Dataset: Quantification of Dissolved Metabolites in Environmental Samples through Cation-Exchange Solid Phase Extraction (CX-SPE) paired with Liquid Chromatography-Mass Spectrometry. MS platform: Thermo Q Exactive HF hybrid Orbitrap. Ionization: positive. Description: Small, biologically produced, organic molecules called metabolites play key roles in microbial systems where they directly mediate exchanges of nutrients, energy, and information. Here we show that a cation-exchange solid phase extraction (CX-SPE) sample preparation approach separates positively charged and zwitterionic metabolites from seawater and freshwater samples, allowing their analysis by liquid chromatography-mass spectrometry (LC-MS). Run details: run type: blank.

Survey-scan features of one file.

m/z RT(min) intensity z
227.492 5.75 1.9e4 -
177.113 5.75 1.8e4 -
61.068 5.75 1.8e4 -
445.666 5.76 2.6e4 -
366.210 5.76 2.4e4 -
245.095 5.76 1.8e4 -
368.600 5.76 1.7e4 -
82.066 5.76 1.6e4 -
340.122 5.78 2.3e4 -
207.124 5.78 2.2e4 -
82.049 5.78 2.0e4 -
464.993 5.78 1.8e4 -
349.994 5.78 1.8e4 -
102.055 5.78 1.8e4 -
198.112 5.78 1.6e4 -
277.199 5.80 4.6e4 -
504.123 5.80 1.8e4 -
275.103 5.80 1.7e4 -
105.034 5.80 1.7e4 -
193.159 5.80 1.6e4 -
432.280 5.80 1.4e4 -
135.044 5.80 1.4e4 -
371.327 5.81 1.9e4 -
370.186 5.81 1.8e4 -
136.971 5.81 1.8e4 -
328.202 5.81 1.6e4 -
156.138 5.81 1.6e4 -
708.511 5.81 1.5e4 -
105.045 5.83 1.2e5 -
331.201 5.83 2.8e4 -
410.183 5.83 2.2e4 -
136.050 5.83 1.9e4 -
308.197 5.83 1.7e4 -
434.038 5.83 1.7e4 -
439.211 5.83 1.6e4 -
251.985 5.83 1.6e4 -
141.102 5.83 1.5e4 -
385.196 5.83 1.4e4 -
279.159 5.84 2.1e4 -
164.118 5.84 2.0e4 -
164.136 5.84 1.8e4 -
167.118 5.84 1.8e4 -
316.321 5.84 1.4e4 -
190.050 5.86 7.5e4 -
442.274 5.86 5.0e4 -
246.243 5.86 4.8e4 -
193.002 5.86 3.1e4 -
370.233 5.86 2.0e4 -
280.169 5.86 1.8e4 -
163.086 5.86 1.4e4 -
344.228 5.87 1.9e4 -
194.129 5.87 1.9e4 -
140.071 5.89 1.6e4 -
189.019 5.89 1.6e4 -
290.269 5.91 7.0e4 -
318.300 5.91 2.5e4 -
355.102 5.91 2.2e4 -
141.113 5.91 1.9e4 -
170.096 5.91 1.5e4 -
133.063 5.92 5.4e4 -
312.040 5.92 2.0e4 -
149.060 5.92 1.9e4 -
227.488 5.92 1.8e4 -
216.124 5.92 1.6e4 -
335.158 5.92 1.4e4 -
474.144 5.94 3.9e4 -
345.180 5.94 2.2e4 -
245.194 5.94 1.7e4 -
121.076 5.94 1.5e4 -
695.144 5.94 1.4e4 -
105.045 5.95 1.3e5 -
150.091 5.95 2.1e4 -
120.056 5.95 2.1e4 -
397.398 5.95 1.8e4 -
259.165 5.95 1.4e4 -
195.088 5.97 2.3e4 -
202.108 5.97 1.6e4 -
224.092 5.97 1.6e4 -
140.959 5.98 2.3e4 -
86.097 5.98 1.7e4 -
256.263 6.00 2.1e4 -
401.207 6.00 1.9e4 -
297.192 6.00 1.9e4 -
117.102 6.00 1.7e4 -
262.238 6.00 1.6e4 -
312.275 6.02 5.1e4 -
95.050 6.02 1.8e4 -
252.137 6.02 1.7e4 -
354.336 6.02 1.7e4 -
352.047 6.03 3.1e4 -
137.071 6.03 2.4e4 -
105.034 6.03 1.9e4 -
251.985 6.03 1.6e4 -
406.056 6.03 1.6e4 -
245.149 6.03 1.6e4 -
329.170 6.03 1.5e4 -
210.185 6.05 2.2e4 -
261.160 6.05 2.1e4 -
141.102 6.05 2.0e4 -
286.201 6.05 1.6e4 -
235.913 6.05 1.5e4 -
126.077 6.06 3.4e4 -
430.019 6.06 2.3e4 -
381.109 6.06 2.0e4 -
294.133 6.06 1.6e4 -
229.199 6.08 2.6e4 -
101.108 6.08 1.9e4 -
158.118 6.08 1.8e4 -
108.056 6.08 1.8e4 -
316.175 6.08 1.7e4 -
108.081 6.08 1.7e4 -
354.051 6.08 1.5e4 -
345.180 6.10 2.2e4 -
156.102 6.10 2.1e4 -
153.066 6.10 1.9e4 -
416.214 6.10 1.8e4 -
302.138 6.10 1.7e4 -
89.060 6.10 1.7e4 -
119.086 6.10 1.3e4 -
394.233 6.11 2.9e4 -
177.113 6.11 2.0e4 -
445.666 6.11 1.8e4 -
178.986 6.11 1.7e4 -
101.079 6.11 1.6e4 -
163.123 6.11 1.5e4 -
380.173 6.13 6.0e4 -
314.179 6.13 2.3e4 -
164.107 6.13 2.2e4 -
275.103 6.13 2.0e4 -
217.107 6.13 1.8e4 -
398.264 6.13 1.5e4 -
245.078 6.14 2.1e4 -
536.164 6.14 1.4e4 -
343.295 6.16 5.6e4 -
227.183 6.16 1.9e4 -
213.160 6.16 1.9e4 -
255.207 6.16 1.9e4 -
358.233 6.17 2.1e4 -
216.124 6.17 1.6e4 -
84.045 6.17 1.6e4 -
189.019 6.17 1.5e4 -
289.139 6.17 1.3e4 -
406.189 6.17 1.3e4 -
131.081 6.19 2.7e4 -
410.374 6.19 2.0e4 -
308.197 6.19 1.8e4 -
259.165 6.19 1.6e4 -
335.978 6.19 1.4e4 -
421.233 6.21 2.2e4 -
212.164 6.21 2.1e4 -
258.243 6.21 2.0e4 -
475.143 6.21 1.9e4 -
349.994 6.21 1.8e4 -
182.118 6.21 1.7e4 -
204.124 6.21 1.5e4 -
167.118 6.21 1.5e4 -
228.215 6.21 1.4e4 -
135.044 6.22 1.7e4 -
392.191 6.22 1.4e4 -
218.211 6.24 2.0e4 -
128.071 6.24 1.7e4 -
191.129 6.24 1.7e4 -
152.070 6.25 2.0e4 -
105.045 6.27 1.2e5 -
114.055 6.27 2.9e4 -
240.142 6.27 2.6e4 -
222.112 6.27 2.5e4 -
101.108 6.27 1.9e4 -
371.327 6.27 1.9e4 -
245.095 6.27 1.8e4 -
297.192 6.27 1.6e4 -
82.049 6.27 1.6e4 -
105.034 6.27 1.5e4 -
202.216 6.27 1.4e4 -
158.118 6.29 1.6e4 -
179.118 6.30 2.4e4 -
382.200 6.30 2.3e4 -
161.096 6.30 2.1e4 -
138.969 6.30 2.0e4 -
345.180 6.30 1.9e4 -
190.097 6.30 1.6e4 -
82.053 6.32 1.8e4 -
178.986 6.32 1.8e4 -
256.263 6.32 1.6e4 -
82.945 6.33 2.2e4 -
140.107 6.33 2.1e4 -
198.112 6.33 1.9e4 -
410.183 6.33 1.8e4 -
242.284 6.33 1.5e4 -
258.279 6.33 1.3e4 -
195.027 6.35 9.7e4 -
394.189 6.35 3.5e4 -
225.032 6.35 2.8e4 -
106.065 6.35 2.2e4 -
151.032 6.35 2.2e4 -
117.102 6.35 1.9e4 -
202.180 6.35 1.6e4 -
152.107 6.35 1.6e4 -
120.056 6.36 2.6e4 -
126.077 6.36 2.4e4 -
134.096 6.36 2.1e4 -
164.093 6.36 1.8e4 -
283.165 6.36 1.7e4 -
245.150 6.36 1.6e4 -
247.166 6.38 2.1e4 -
680.994 6.38 1.9e4 -
561.082 6.38 1.5e4 -
245.113 6.38 1.4e4 -
420.120 6.40 1.0e5 -
150.091 6.40 2.0e4 -
308.197 6.40 1.6e4 -
132.066 6.40 1.4e4 -
180.109 6.40 1.4e4 -
550.708 6.41 2.8e4 -
244.264 6.41 2.7e4 -
149.014 6.41 2.0e4 -
94.053 6.41 1.8e4 -
156.138 6.41 1.6e4 -
185.165 6.43 2.1e4 -
371.327 6.44 1.6e4 -
432.280 6.44 1.6e4 -
381.109 6.44 1.6e4 -
261.121 6.46 2.3e4 -
504.123 6.46 2.2e4 -
314.017 6.46 2.2e4 -
227.477 6.46 2.1e4 -
232.061 6.46 1.6e4 -
136.051 6.47 2.1e4 -
349.994 6.47 2.0e4 -
314.179 6.47 2.0e4 -
302.138 6.47 1.9e4 -
84.045 6.47 1.9e4 -
215.103 6.47 1.9e4 -
312.040 6.47 1.7e4 -
210.185 6.47 1.7e4 -
110.080 6.47 1.6e4 -
369.101 6.49 2.0e4 -
209.128 6.51 2.4e4 -
256.263 6.51 1.5e4 -
82.049 6.51 1.5e4 -
503.123 6.52 7.5e4 -
447.159 6.52 5.1e4 -
336.147 6.52 4.9e4 -
126.077 6.52 3.3e4 -
335.158 6.52 2.4e4 -
121.029 6.52 2.3e4 -
319.054 6.52 2.1e4 -
394.233 6.52 2.1e4 -
117.102 6.52 2.1e4 -
119.090 6.52 2.0e4 -
506.039 6.52 1.9e4 -
121.040 6.52 1.9e4 -
179.064 6.52 1.8e4 -
202.108 6.52 1.6e4 -
121.076 6.52 1.6e4 -
170.096 6.52 1.3e4 -
105.045 6.54 1.1e5 -
339.621 6.54 8.5e4 2
461.139 6.54 3.9e4 -
195.113 6.54 2.4e4 -
178.986 6.54 2.0e4 -
165.138 6.54 1.8e4 -
108.056 6.54 1.8e4 -
177.113 6.54 1.8e4 -
406.189 6.54 1.7e4 -
579.687 6.54 1.7e4 -
152.107 6.54 1.6e4 -
101.079 6.54 1.5e4 -
139.050 6.55 1.2e5 -
178.058 6.55 3.1e4 -
445.666 6.55 2.7e4 -
245.095 6.55 2.3e4 -
279.159 6.55 2.1e4 -
244.118 6.55 2.0e4 -
245.113 6.55 1.7e4 -
105.070 6.55 1.5e4 -
230.118 6.57 1.9e4 -
94.053 6.57 1.7e4 -
185.129 6.57 1.6e4 -
161.096 6.58 2.6e4 -
217.107 6.58 2.1e4 -
152.118 6.58 1.6e4 -
210.073 6.60 3.1e4 -
273.146 6.62 1.3e4 -
194.129 6.65 2.1e4 -
167.118 6.65 1.9e4 -
105.045 6.66 1.1e5 -
126.077 6.66 3.4e4 -
506.205 6.66 3.3e4 -
506.225 6.66 1.6e4 -
258.243 6.66 1.5e4 -
150.112 6.68 2.6e4 -
149.060 6.68 1.8e4 -
255.206 6.68 1.6e4 -
153.066 6.68 1.6e4 -
138.055 6.68 1.6e4 -
352.260 6.68 1.4e4 -
89.060 6.70 2.0e4 -
156.102 6.70 1.9e4 -
198.112 6.70 1.8e4 -
300.202 6.70 1.4e4 -
188.092 6.71 1.0e5 -
505.221 6.71 5.9e4 -
345.181 6.71 2.1e4 -
294.133 6.71 1.7e4 -
358.233 6.71 1.5e4 -
370.186 6.73 2.0e4 -
218.211 6.73 1.9e4 -
108.081 6.73 1.9e4 -
212.164 6.73 1.8e4 -
202.216 6.73 1.8e4 -
261.160 6.73 1.8e4 -
182.190 6.73 1.7e4 -
85.040 6.73 1.7e4 -
668.156 6.76 1.0e5 1
556.660 6.77 3.4e4 -
67.030 6.77 2.4e4 -
113.060 6.77 2.3e4 -
163.086 6.77 1.7e4 -
82.053 6.77 1.6e4 -
150.091 6.77 1.6e4 -
160.108 6.77 1.5e4 -
318.123 6.79 1.0e5 -
287.007 6.79 1.0e5 -
281.149 6.79 4.0e4 -
226.210 6.79 3.0e4 -
680.059 6.79 2.3e4 -
371.327 6.79 2.2e4 -
403.233 6.79 2.2e4 -
113.084 6.79 2.0e4 -
318.300 6.79 2.0e4 -
288.144 6.79 1.7e4 -
261.955 6.79 1.6e4 -
251.985 6.79 1.4e4 -
451.116 6.80 2.5e4 -
153.113 6.80 2.2e4 -
399.971 6.80 2.1e4 -
220.133 6.80 1.6e4 -
137.046 6.82 6.4e4 -
136.076 6.82 1.5e4 -
213.160 6.84 2.4e4 -
198.185 6.84 2.2e4 -
190.097 6.84 1.4e4 -
438.179 6.85 3.7e4 -
226.107 6.85 2.4e4 -
179.064 6.85 1.5e4 -
477.225 6.85 1.4e4 -
412.390 6.87 1.0e5 -
354.336 6.87 4.7e4 -
181.097 6.88 3.1e4 -
165.077 6.88 2.4e4 -
184.108 6.88 2.2e4 -
110.080 6.88 2.2e4 -
102.055 6.88 2.0e4 -
227.183 6.88 2.0e4 -
506.040 6.88 1.6e4 -
216.124 6.90 3.3e4 -
141.102 6.90 2.4e4 -
289.176 6.90 2.1e4 -
121.076 6.90 1.8e4 -
358.162 6.90 1.8e4 -
245.113 6.90 1.7e4 -
178.986 6.90 1.6e4 -
68.462 6.90 1.4e4 -
286.249 6.91 4.4e4 -
180.109 6.91 1.8e4 -
170.096 6.91 1.3e4 -
162.112 6.95 3.2e4 -
101.108 6.95 2.8e4 -
397.398 6.95 2.3e4 -
227.471 6.95 2.2e4 -
61.068 6.95 1.9e4 -
449.337 6.96 3.5e4 -
475.297 6.96 2.0e4 -
278.903 6.96 1.9e4 -
208.170 6.96 1.9e4 -
90.055 6.96 1.6e4 -
126.077 6.98 3.2e4 -
176.093 6.98 3.0e4 -
193.108 6.98 2.9e4 -
208.119 6.98 2.7e4 -
143.118 6.98 2.7e4 -
371.229 6.98 2.3e4 -
178.097 6.98 2.2e4 -
172.109 6.98 2.0e4 -
224.092 6.98 2.0e4 -
161.096 6.98 1.8e4 -
164.118 6.98 1.8e4 -
234.185 6.98 1.6e4 -
130.061 6.98 1.5e4 -
122.071 6.99 1.2e5 -
140.082 6.99 1.2e5 -
136.087 6.99 1.1e5 -
129.102 6.99 9.3e4 -
137.082 6.99 9.1e4 -
114.103 6.99 8.5e4 -
149.082 6.99 8.4e4 -
151.098 6.99 8.3e4 -
163.098 6.99 7.7e4 -
103.087 6.99 7.1e4 -
